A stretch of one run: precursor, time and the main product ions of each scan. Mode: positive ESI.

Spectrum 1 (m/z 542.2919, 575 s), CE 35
219.077 27
251.165 32
263.035 36
349.684 31
542.287 100

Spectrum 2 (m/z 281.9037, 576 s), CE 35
57.161 23
58.443 23
72.451 23
77.195 24
90.942 23
90.976 100
147.347 36
147.358 37
147.368 45
147.377 34
173.456 31
173.464 34
209.300 21
223.419 22

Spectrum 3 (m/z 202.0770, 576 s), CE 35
65.918 3
101.089 3
121.064 3
202.077 100

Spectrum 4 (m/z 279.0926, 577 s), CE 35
122.099 86
122.977 100
137.987 84
195.015 83

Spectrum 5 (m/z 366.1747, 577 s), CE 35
65.084 11
131.166 8
133.045 8
151.135 10
279.142 18
322.379 12
366.175 100

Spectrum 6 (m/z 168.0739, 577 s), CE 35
64.257 45
64.491 51
70.222 47
84.959 100
122.714 46
130.667 53
136.546 44
144.657 51
147.346 59
147.356 94
147.364 89
147.374 60
147.384 46
159.402 46

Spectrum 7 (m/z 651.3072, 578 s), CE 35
89.059 36
103.023 36
127.949 32
176.982 32
186.123 43
296.124 76
453.246 48
466.191 100
563.241 38
633.296 60
634.277 42

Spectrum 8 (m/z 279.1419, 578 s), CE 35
79.895 4
80.947 5
125.943 5
149.023 26
149.821 4
173.051 7
178.160 3
201.046 7
219.056 100
231.884 4
261.131 5
279.142 52

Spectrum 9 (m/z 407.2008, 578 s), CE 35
67.050 2
199.021 2
207.262 3
251.110 10
279.104 4
308.132 15
323.859 3
336.128 3
407.200 100

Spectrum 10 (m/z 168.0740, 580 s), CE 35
83.917 48
84.959 100
92.952 53
168.074 67

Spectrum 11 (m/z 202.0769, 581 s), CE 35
117.152 3
185.958 3
202.077 100

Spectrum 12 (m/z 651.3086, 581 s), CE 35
106.867 23
181.060 43
186.123 27
265.058 22
268.128 36
296.123 37
296.903 26
399.944 29
409.173 32
448.179 28
448.834 23
453.245 89
466.191 100
634.282 37

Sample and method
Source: Homo sapiens
MS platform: Obitrap ID-X Tribrid
Study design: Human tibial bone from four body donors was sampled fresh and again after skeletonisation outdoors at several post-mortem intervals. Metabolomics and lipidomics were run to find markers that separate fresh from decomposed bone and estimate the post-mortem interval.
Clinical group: deceased body donor
Decomposition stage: Skeletonised
Time: 790 days post-mortem
Material: tibial bone
Method: HILIC, positive ESI, metabolomics
Dataset: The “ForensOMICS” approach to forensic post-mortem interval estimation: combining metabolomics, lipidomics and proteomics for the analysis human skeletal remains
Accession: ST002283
